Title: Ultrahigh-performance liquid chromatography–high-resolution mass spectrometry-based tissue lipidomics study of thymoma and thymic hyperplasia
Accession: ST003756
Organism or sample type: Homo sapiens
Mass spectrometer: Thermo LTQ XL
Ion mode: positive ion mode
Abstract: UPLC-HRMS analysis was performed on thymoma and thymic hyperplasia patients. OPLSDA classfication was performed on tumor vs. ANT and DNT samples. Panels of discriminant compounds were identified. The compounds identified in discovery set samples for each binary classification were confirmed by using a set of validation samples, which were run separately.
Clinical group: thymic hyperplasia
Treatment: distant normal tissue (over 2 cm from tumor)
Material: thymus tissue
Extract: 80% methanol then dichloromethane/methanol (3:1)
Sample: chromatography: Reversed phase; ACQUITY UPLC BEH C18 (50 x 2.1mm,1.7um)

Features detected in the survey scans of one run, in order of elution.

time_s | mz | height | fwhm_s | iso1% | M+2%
981 | 952.795 | 1.9e4 | 8 | 69 | 27
982 | 806.723 | 6.7e4 | 14 | 49 | -
982 | 943.713 | 1.8e4 | 6 | 71 | -
982 | 927.739 | 1.8e4 | 7 | 70 | -
982 | 790.671 | 8.3e3 | 7 | - | -
983 | 102.534 | 7.0e4 | 7 | - | -
983 | 102.645 | 4.0e4 | 6 | - | -
983 | 384.337 | 2.7e4 | 29 | - | -
984 | 384.357 | 3.3e4 | 16 | - | -
984 | 829.707 | 1.9e4 | 21 | 56 | -
984 | 897.737 | 1.3e4 | 4 | - | -
984 | 910.783 | 1.3e4 | 16 | 64 | -
984 | 824.762 | 8.9e3 | 5 | - | -
985 | 104.115 | 9.6e3 | 29 | - | -
985 | 700.626 | 8.8e3 | 16 | - | -
986 | 825.695 | 2.1e4 | 8 | 57 | -
986 | 841.668 | 1.6e4 | 6 | - | -
986 | 1142.369 | 8.7e3 | 10 | - | -
986 | 799.677 | 8.5e3 | 5 | - | -
987 | 768.707 | 5.3e4 | 14 | 42 | -
987 | 851.711 | 3.8e4 | 12 | 59 | -
987 | 867.686 | 2.8e4 | 7 | 65 | -
987 | 1144.365 | 1.2e4 | 8 | - | -
988 | 200.148 | 1.4e4 | 5 | - | -
988 | 339.337 | 1.0e4 | 8 | - | -
988 | 1143.368 | 1.0e4 | 9 | - | -
988 | 211.692 | 9.3e3 | 10 | - | -
989 | 102.981 | 3.9e4 | 4 | - | -
989 | 872.645 | 3.0e4 | 7 | 60 | -
989 | 384.336 | 3.0e4 | 18 | - | -
989 | 873.890 | 1.9e4 | 12 | - | -
989 | 898.663 | 1.6e4 | 13 | - | -
989 | 873.944 | 1.3e4 | 5 | - | -
989 | 360.363 | 8.6e3 | 8 | - | -
990 | 873.736 | 7.8e4 | 5 | 38 | -
990 | 873.689 | 3.9e4 | 7 | 44 | -
990 | 200.144 | 3.2e4 | 13 | - | -
990 | 823.746 | 2.9e4 | 7 | - | -
990 | 873.003 | 2.2e4 | 4 | - | -
990 | 873.022 | 1.8e4 | 8 | 85 | -
